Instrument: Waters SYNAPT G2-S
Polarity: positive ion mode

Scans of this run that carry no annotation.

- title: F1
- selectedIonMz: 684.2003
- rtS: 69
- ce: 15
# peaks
147.0664;21 | 207.0332;21 | 221.0838;38 | 222.0853;12 | 266.9993;21 | 281.0511;24 |
324.9856;11 | 341.0172;100 | 342.0201;34 | 343.0156;12 | 355.0695;30 | 429.0882;43 |
430.0861;18 | 684.2034;12
$$$$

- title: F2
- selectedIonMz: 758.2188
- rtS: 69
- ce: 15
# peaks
147.0658;19 | 149.0446;11 | 207.0300;11 | 207.0344;12 | 221.0845;27 | 266.9998;11 |
281.0505;100 | 282.0522;28 | 283.0496;15 | 341.0174;36 | 355.0698;22 | 415.0370;15 |
429.0884;12 | 503.1042;15
$$$$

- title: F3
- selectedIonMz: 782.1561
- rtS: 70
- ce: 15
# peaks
102.0919;56 | 123.1160;48 | 159.0654;97 | 159.1202;52 | 202.1064;81 | 216.1207;77 |
216.1265;54 | 298.2005;61 | 325.7236;44 | 339.2862;77 | 485.2841;81 | 488.3494;49 |
574.8652;48 | 674.9245;100
$$$$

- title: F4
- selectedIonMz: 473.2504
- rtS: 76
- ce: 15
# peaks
125.0705;2 | 159.0684;3 | 249.0695;4 | 251.0457;34 | 305.1304;3 | 306.2783;2 |
307.1077;8 | 307.1142;3 | 308.1096;2 | 361.1938;7 | 362.1941;3 | 363.1721;21 |
417.2548;3 | 473.2510;100
$$$$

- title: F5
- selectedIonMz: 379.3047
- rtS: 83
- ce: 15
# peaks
104.0508;69 | 121.0641;84 | 121.0992;79 | 134.1078;60 | 161.0593;61 | 177.1098;92 |
201.1510;74 | 235.1181;56 | 238.9775;76 | 259.1038;56 | 271.0979;63 | 288.1785;89 |
341.0210;100 | 363.2804;56
$$$$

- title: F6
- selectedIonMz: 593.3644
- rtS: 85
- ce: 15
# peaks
593.3645;100
$$$$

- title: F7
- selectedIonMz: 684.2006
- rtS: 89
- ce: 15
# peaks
147.0656;23 | 207.0320;52 | 221.0849;58 | 266.9977;34 | 281.0508;22 | 341.0164;100 |
342.0181;38 | 343.0188;17 | 355.0667;35 | 355.0737;18 | 400.9811;17 | 429.0835;27 |
429.0929;36 | 430.0861;22
$$$$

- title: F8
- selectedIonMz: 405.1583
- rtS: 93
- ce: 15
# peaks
110.0051;25 | 148.0211;19 | 157.0987;22 | 177.0898;25 | 186.0663;17 | 199.1155;18 |
209.1159;18 | 230.9014;21 | 293.0292;16 | 297.1672;17 | 308.1463;20 | 347.3284;17 |
367.1923;100 | 405.1595;24
$$$$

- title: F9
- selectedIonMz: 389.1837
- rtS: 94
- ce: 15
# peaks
106.0755;48 | 108.0104;38 | 121.0317;28 | 126.0221;54 | 149.0229;100 | 149.0270;59 |
210.0525;23 | 302.1802;26 | 307.2282;26 | 328.9617;29 | 351.2138;39 | 359.2260;25 |
376.2532;44 | 376.2629;67
$$$$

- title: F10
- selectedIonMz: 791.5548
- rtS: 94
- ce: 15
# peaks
125.0002;11 | 184.0736;100 | 189.1621;4 | 195.0024;6 | 313.2710;9 | 339.2891;8 |
601.5131;44 | 601.5265;20 | 602.5208;26 | 603.5323;95 | 604.5240;10 | 604.5367;27 |
605.5400;12 | 791.5582;6
$$$$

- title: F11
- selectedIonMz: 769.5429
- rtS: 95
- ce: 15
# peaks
125.0008;17 | 184.0734;100 | 195.0028;46 | 337.2744;20 | 575.4949;18 | 577.5167;28 |
578.5253;18 | 579.5175;48 | 597.4813;19 | 599.5022;68 | 645.4850;53 | 646.4785;19 |
647.4974;24 | 769.5454;17
$$$$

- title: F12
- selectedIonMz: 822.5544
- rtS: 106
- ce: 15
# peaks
125.0005;8 | 184.0737;100 | 185.0768;6 | 763.4604;2 | 804.5496;5 | 805.5536;3 |
822.5519;15
$$$$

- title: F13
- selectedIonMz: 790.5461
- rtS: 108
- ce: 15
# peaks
125.0002;6 | 184.0735;100 | 185.0767;5 | 756.5507;7 | 757.5540;4 | 772.5456;5 |
773.5494;3 | 790.5570;3
$$$$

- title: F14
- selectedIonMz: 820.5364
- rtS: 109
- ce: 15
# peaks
125.0007;6 | 184.0735;100 | 185.0763;5 | 662.4349;3 | 804.5490;5 | 805.5537;3 |
820.5438;4
$$$$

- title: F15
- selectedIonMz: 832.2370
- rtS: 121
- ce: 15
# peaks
124.9990;5 | 147.0666;6 | 184.0732;100 | 185.0768;7 | 207.0321;5 | 221.0838;13 |
266.9973;9 | 281.0527;14 | 326.9662;4 | 341.0226;4 | 355.0694;25 | 356.0681;5 |
357.0663;5 | 832.2361;4
$$$$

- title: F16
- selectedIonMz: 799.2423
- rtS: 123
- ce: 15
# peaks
124.9990;8 | 184.0727;100 | 185.0783;10 | 364.1618;2 | 535.4997;2 | 550.2984;2 |
592.1810;3 | 621.6475;2 | 652.6408;2 | 738.9119;3 | 739.4565;4 | 740.4580;3 |
742.4670;3 | 785.1359;4
$$$$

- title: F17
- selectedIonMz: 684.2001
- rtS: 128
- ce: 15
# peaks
147.0658;33 | 207.0311;34 | 221.0851;38 | 266.9982;25 | 267.9986;14 | 281.0514;26 |
324.9890;16 | 341.0161;100 | 342.0148;18 | 342.0227;14 | 355.0679;42 | 429.0869;61 |
430.0894;22 | 431.0822;17
$$$$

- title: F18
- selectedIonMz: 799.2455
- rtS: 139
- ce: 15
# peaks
105.0807;5 | 125.0002;9 | 171.1377;5 | 184.0739;100 | 204.9216;3 | 426.7195;3 |
559.6324;3 | 674.0399;4 | 739.4606;8 | 740.4715;3 | 758.5673;4 | 759.9993;3 |
767.5438;5 | 774.0999;3
$$$$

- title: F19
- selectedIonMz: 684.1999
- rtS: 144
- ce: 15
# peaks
147.0671;16 | 207.0316;35 | 221.0841;40 | 266.9981;24 | 281.0504;21 | 324.9819;15 |
341.0178;100 | 342.0176;33 | 343.0159;18 | 355.0688;34 | 356.0699;13 | 400.9846;14 |
429.0876;62 | 431.0861;14
$$$$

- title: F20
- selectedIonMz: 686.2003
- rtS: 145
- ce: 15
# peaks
147.0668;31 | 184.0729;86 | 207.0330;37 | 221.0850;78 | 223.0793;28 | 267.0008;42 |
282.0493;29 | 341.0186;100 | 342.0147;58 | 343.0088;26 | 343.0176;87 | 357.0664;40 |
431.0793;39 | 431.0917;73
$$$$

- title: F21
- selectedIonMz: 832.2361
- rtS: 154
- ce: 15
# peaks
125.0004;10 | 147.0650;9 | 184.0739;100 | 185.0774;8 | 207.0311;9 | 221.0834;19 |
266.9968;9 | 281.0508;29 | 326.9668;7 | 341.0120;7 | 355.0692;44 | 356.0652;7 |
356.0729;9 | 357.0687;10
$$$$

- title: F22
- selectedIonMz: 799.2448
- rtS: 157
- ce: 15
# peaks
125.0000;13 | 184.0738;100 | 185.0786;5 | 273.0752;3 | 315.1940;3 | 341.3079;5 |
739.4457;7 | 739.4720;3 | 739.4884;3 | 740.4818;3 | 774.4398;3 | 780.5524;3 |
781.5431;4 | 782.5793;3
$$$$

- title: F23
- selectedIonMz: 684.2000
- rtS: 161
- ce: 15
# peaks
147.0674;9 | 207.0328;26 | 221.0849;40 | 266.9979;13 | 281.0511;25 | 324.9861;20 |
341.0172;100 | 342.0160;24 | 343.0148;25 | 355.0687;38 | 357.0721;10 | 429.0876;49 |
430.0899;24 | 431.0844;18
$$$$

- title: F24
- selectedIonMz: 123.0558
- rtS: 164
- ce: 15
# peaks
123.0535;100
$$$$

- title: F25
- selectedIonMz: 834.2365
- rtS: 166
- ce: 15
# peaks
125.0006;9 | 147.0645;11 | 184.0742;100 | 221.0846;14 | 266.9979;6 | 267.9988;15 |
281.0524;22 | 282.0505;19 | 283.0474;6 | 341.0135;6 | 341.0238;6 | 355.0706;32 |
356.0648;9 | 357.0645;15
$$$$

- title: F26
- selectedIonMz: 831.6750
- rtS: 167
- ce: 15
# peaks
124.9997;7 | 184.0740;100 | 207.0318;7 | 221.0868;11 | 266.9984;21 | 281.0518;32 |
282.0509;10 | 341.0141;8 | 341.0223;10 | 355.0690;49 | 356.0686;15 | 356.0762;8 |
357.0665;7 | 415.0348;8
$$$$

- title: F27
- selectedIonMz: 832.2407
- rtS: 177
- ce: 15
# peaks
184.0733;100 | 207.0325;29 | 221.0843;33 | 266.9982;43 | 281.0502;54 | 282.0513;24 |
326.9665;24 | 341.0164;21 | 355.0706;76 | 356.0652;9 | 357.0672;19 | 400.9861;15 |
415.0393;10 | 832.2346;14
$$$$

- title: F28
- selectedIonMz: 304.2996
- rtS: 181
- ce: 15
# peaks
157.1024;10 | 192.1154;8 | 205.1005;9 | 210.1290;6 | 212.2348;94 | 213.2386;12 |
214.1160;13 | 214.1267;6 | 236.0461;7 | 249.9861;8 | 265.0191;6 | 290.1805;7 |
290.2177;7 | 304.2978;100
$$$$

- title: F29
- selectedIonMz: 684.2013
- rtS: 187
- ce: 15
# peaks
147.0654;22 | 207.0327;32 | 221.0852;39 | 222.0859;15 | 266.9990;25 | 281.0519;21 |
324.9893;17 | 341.0184;100 | 342.0182;37 | 343.0176;21 | 355.0700;50 | 400.9822;15 |
429.0859;42 | 430.0884;20
$$$$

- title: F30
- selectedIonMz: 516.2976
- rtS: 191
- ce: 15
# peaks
104.1084;3 | 125.0001;11 | 126.0231;5 | 184.0741;100 | 337.2481;3 | 459.2459;6 |
462.2646;7 | 502.3293;2
$$$$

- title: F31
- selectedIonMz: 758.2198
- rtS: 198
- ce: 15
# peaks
147.0660;11 | 184.0735;100 | 207.0314;7 | 221.0846;13 | 267.0001;6 | 281.0507;50 |
282.0521;11 | 283.0496;9 | 326.9619;10 | 341.0167;19 | 355.0683;10 | 415.0376;9 |
503.1062;9 | 758.2211;7
$$$$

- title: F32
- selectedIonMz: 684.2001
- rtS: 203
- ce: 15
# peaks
147.0659;26 | 207.0316;30 | 221.0849;59 | 266.9998;36 | 281.0512;31 | 324.9887;14 |
341.0161;100 | 342.0179;28 | 355.0692;54 | 356.0709;19 | 400.9883;17 | 429.0873;53 |
430.0906;14 | 431.0862;17
$$$$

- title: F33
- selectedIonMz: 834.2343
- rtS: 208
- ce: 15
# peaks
147.0662;28 | 184.0731;68 | 207.0315;33 | 221.0856;43 | 266.9958;25 | 281.0511;100 |
282.0523;28 | 283.0445;25 | 341.0190;19 | 342.0151;27 | 355.0635;27 | 355.0692;67 |
356.0703;70 | 357.0659;69
$$$$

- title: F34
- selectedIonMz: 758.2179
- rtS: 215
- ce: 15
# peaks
147.0658;20 | 184.0732;100 | 207.0321;13 | 221.0839;32 | 281.0511;80 | 282.0509;20 |
341.0140;23 | 341.0217;19 | 342.0190;11 | 355.0688;13 | 415.0364;17 | 429.0891;12 |
503.1025;16 | 758.2152;11
$$$$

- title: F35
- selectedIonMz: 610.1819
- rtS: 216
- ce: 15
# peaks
147.0672;19 | 184.0732;21 | 221.0842;48 | 222.0847;19 | 223.0798;14 | 266.9988;100 |
267.9968;14 | 268.9915;14 | 281.0482;23 | 281.0541;34 | 326.9641;18 | 355.0684;91 |
356.0699;40 | 401.9818;13
$$$$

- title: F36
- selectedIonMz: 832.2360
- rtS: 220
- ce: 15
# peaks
147.0661;26 | 184.0743;24 | 207.0328;22 | 221.0843;47 | 267.0000;17 | 281.0508;66 |
282.0513;22 | 326.9634;15 | 341.0186;34 | 355.0679;100 | 356.0674;40 | 357.0644;15 |
400.9824;16 | 832.2350;23
$$$$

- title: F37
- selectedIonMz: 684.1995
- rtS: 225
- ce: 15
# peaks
147.0656;24 | 207.0320;37 | 221.0843;38 | 225.0431;15 | 266.9993;25 | 281.0508;22 |
341.0166;100 | 342.0177;26 | 343.0175;20 | 355.0662;25 | 355.0739;18 | 429.0858;53 |
430.0879;32 | 431.0840;14
$$$$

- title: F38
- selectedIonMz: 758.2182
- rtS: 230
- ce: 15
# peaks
147.0654;18 | 184.0725;49 | 207.0323;21 | 221.0847;23 | 281.0505;100 | 282.0521;20 |
283.0493;11 | 326.9644;19 | 341.0188;45 | 342.0170;10 | 355.0681;14 | 415.0318;12 |
429.0890;12 | 758.2166;12
$$$$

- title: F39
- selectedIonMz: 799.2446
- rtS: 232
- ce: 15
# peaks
148.0022;16 | 184.0739;100 | 413.2570;18 | 502.2513;17 | 527.8115;16 | 538.2790;56 |
539.2768;19 | 554.2354;20 | 554.2495;33 | 555.2531;18 | 557.2375;15 | 576.2422;17 |
592.2095;33 | 727.6870;16
$$$$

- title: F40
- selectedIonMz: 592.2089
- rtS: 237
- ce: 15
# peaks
117.0700;1 | 130.0779;1 | 184.0703;1 | 199.1081;1 | 258.0807;1 | 260.0705;1 |
324.0094;1 | 332.0622;1 | 361.2812;1 | 435.3115;2 | 460.1948;1 | 500.0588;1 |
552.3129;1 | 592.2095;100
$$$$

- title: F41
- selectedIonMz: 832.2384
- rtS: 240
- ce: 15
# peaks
147.0663;13 | 207.0322;11 | 221.0838;22 | 221.0887;10 | 222.0827;12 | 266.9982;34 |
281.0515;48 | 282.0526;19 | 341.0181;33 | 342.0163;10 | 355.0695;100 | 356.0701;33 |
357.0644;11 | 503.1002;8
$$$$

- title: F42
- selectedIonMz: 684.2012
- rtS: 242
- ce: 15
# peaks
147.0646;18 | 207.0322;42 | 221.0841;43 | 266.9986;32 | 281.0516;19 | 341.0170;100 |
342.0171;29 | 343.0137;14 | 355.0700;32 | 356.0706;14 | 400.9848;13 | 429.0877;39 |
430.0903;19 | 431.0863;12
$$$$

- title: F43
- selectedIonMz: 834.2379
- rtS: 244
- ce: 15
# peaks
184.0741;30 | 207.0329;30 | 221.0810;30 | 221.0874;46 | 266.9984;89 | 281.0501;85 |
283.0504;38 | 341.0168;33 | 355.0695;98 | 356.0663;50 | 356.0759;26 | 357.0659;52 |
357.0743;34 | 592.2079;100
$$$$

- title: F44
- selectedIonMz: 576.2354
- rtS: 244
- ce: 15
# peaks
184.0690;2 | 184.0740;4 | 185.0991;1 | 193.1686;1 | 205.0464;1 | 281.0588;1 |
282.0539;1 | 411.1353;1 | 415.2084;1 | 500.8657;1 | 520.2225;1 | 554.0485;1 |
560.4189;1 | 576.2350;100
$$$$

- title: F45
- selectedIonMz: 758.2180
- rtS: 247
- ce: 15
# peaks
147.0669;26 | 184.0732;42 | 207.0323;20 | 221.0805;13 | 221.0864;14 | 281.0510;100 |
282.0508;41 | 326.9645;23 | 341.0166;54 | 355.0685;14 | 415.0329;16 | 429.0876;24 |
503.1025;13 | 504.1072;15
$$$$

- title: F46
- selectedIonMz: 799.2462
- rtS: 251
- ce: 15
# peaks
125.0039;29 | 161.9933;22 | 184.0765;58 | 355.0675;23 | 395.2588;49 | 538.2668;44 |
539.2915;22 | 554.2332;25 | 554.2487;100 | 555.2462;44 | 592.2015;28 | 593.2108;27 |
619.5270;27 | 693.4785;40
$$$$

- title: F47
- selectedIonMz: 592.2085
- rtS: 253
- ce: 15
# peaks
125.0027;1 | 166.0622;1 | 184.0723;1 | 185.0973;1 | 278.1780;1 | 356.9030;1 |
371.1268;1 | 377.2163;1 | 478.2581;1 | 500.4555;1 | 530.4944;2 | 540.2651;1 |
566.8093;1 | 592.2088;100
$$$$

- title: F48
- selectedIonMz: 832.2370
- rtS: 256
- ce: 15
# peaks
207.0310;16 | 221.0846;60 | 266.9973;44 | 281.0505;65 | 282.0524;11 | 283.0473;11 |
341.0179;33 | 355.0692;100 | 356.0702;43 | 357.0687;12 | 400.9841;14 | 415.0363;10 |
429.0830;10 | 832.2278;12
$$$$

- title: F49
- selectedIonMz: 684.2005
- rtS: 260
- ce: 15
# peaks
147.0639;13 | 207.0323;28 | 221.0849;30 | 266.9991;25 | 281.0487;30 | 324.9868;17 |
341.0166;100 | 342.0183;32 | 343.0125;14 | 355.0695;37 | 400.9817;13 | 429.0872;43 |
430.0855;26 | 684.2007;14
$$$$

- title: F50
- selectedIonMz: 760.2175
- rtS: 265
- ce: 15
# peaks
147.0647;38 | 184.0741;35 | 207.0332;25 | 221.0835;39 | 266.9967;17 | 281.0502;100 |
282.0504;71 | 283.0468;43 | 341.0162;61 | 342.0216;18 | 343.0155;19 | 430.0845;21 |
504.1035;16 | 760.2224;18
$$$$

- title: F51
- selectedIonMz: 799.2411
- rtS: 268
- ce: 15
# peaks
124.9955;25 | 172.1596;75 | 184.0723;100 | 192.1383;32 | 235.2876;45 | 428.2987;50 |
520.1539;25 | 564.9660;32 | 592.2017;35 | 592.2155;27 | 633.2061;37 | 738.5170;49 |
751.8097;23 | 762.4070;26
$$$$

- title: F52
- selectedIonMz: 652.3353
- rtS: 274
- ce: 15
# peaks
126.0229;7 | 137.0463;100 | 184.0719;12 | 209.1330;6 | 213.1655;7 | 227.1438;6 |
319.2424;9 | 337.2513;20 | 337.2571;6 | 462.2666;52 | 463.2687;15 | 480.2702;6 |
480.2792;21 | 618.3686;8
$$$$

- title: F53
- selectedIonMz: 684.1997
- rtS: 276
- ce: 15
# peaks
147.0672;24 | 207.0320;48 | 221.0846;41 | 266.9983;46 | 281.0522;19 | 341.0162;100 |
342.0192;23 | 343.0152;22 | 355.0701;30 | 356.0667;15 | 400.9843;14 | 426.5140;15 |
429.0866;53 | 430.0912;14
$$$$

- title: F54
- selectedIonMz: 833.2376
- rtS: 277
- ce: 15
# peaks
147.0655;21 | 207.0319;25 | 221.0834;40 | 266.9978;38 | 281.0505;79 | 282.0530;11 |
283.0498;19 | 341.0199;26 | 355.0679;100 | 356.0659;16 | 356.0734;15 | 357.0661;21 |
415.0348;17 | 833.2395;10
$$$$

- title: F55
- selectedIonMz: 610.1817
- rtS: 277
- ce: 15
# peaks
147.0620;14 | 147.0674;14 | 189.7995;16 | 221.0800;19 | 221.0871;40 | 266.9973;48 |
281.0515;45 | 327.9679;10 | 355.0666;100 | 356.0667;29 | 356.0749;15 | 357.0634;17 |
400.9853;24 | 401.9828;10
$$$$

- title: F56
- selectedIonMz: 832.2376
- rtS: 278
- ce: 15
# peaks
147.0656;15 | 207.0307;18 | 221.0846;62 | 222.0878;11 | 266.9980;28 | 281.0500;79 |
282.0471;14 | 341.0177;27 | 355.0695;100 | 356.0693;22 | 357.0675;14 | 415.0358;16 |
492.2935;26 | 832.2404;21
$$$$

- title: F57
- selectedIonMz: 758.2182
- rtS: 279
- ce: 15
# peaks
147.0654;22 | 184.0730;20 | 207.0317;17 | 221.0865;19 | 281.0500;100 | 282.0526;20 |
283.0483;24 | 326.9645;31 | 341.0170;50 | 342.0178;15 | 355.0671;21 | 415.0341;27 |
429.0866;16 | 503.1080;14
$$$$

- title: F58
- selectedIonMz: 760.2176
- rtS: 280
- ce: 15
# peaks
147.0656;28 | 184.0769;30 | 207.0326;20 | 221.0860;27 | 222.0815;13 | 281.0517;100 |
282.0512;43 | 283.0474;33 | 341.0179;41 | 342.0168;29 | 343.0111;31 | 429.0909;20 |
504.1107;12 | 760.2198;14
$$$$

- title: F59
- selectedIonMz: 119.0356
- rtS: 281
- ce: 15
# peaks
103.0558;100
$$$$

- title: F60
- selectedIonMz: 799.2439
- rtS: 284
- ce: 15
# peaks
175.1123;32 | 184.0732;100 | 356.0749;26 | 447.7981;31 | 551.5712;19 | 592.2091;39 |
592.2303;41 | 594.2065;19 | 610.8701;22 | 668.1443;36 | 688.7729;28 | 693.8012;31 |
702.5812;45 | 775.6545;27
$$$$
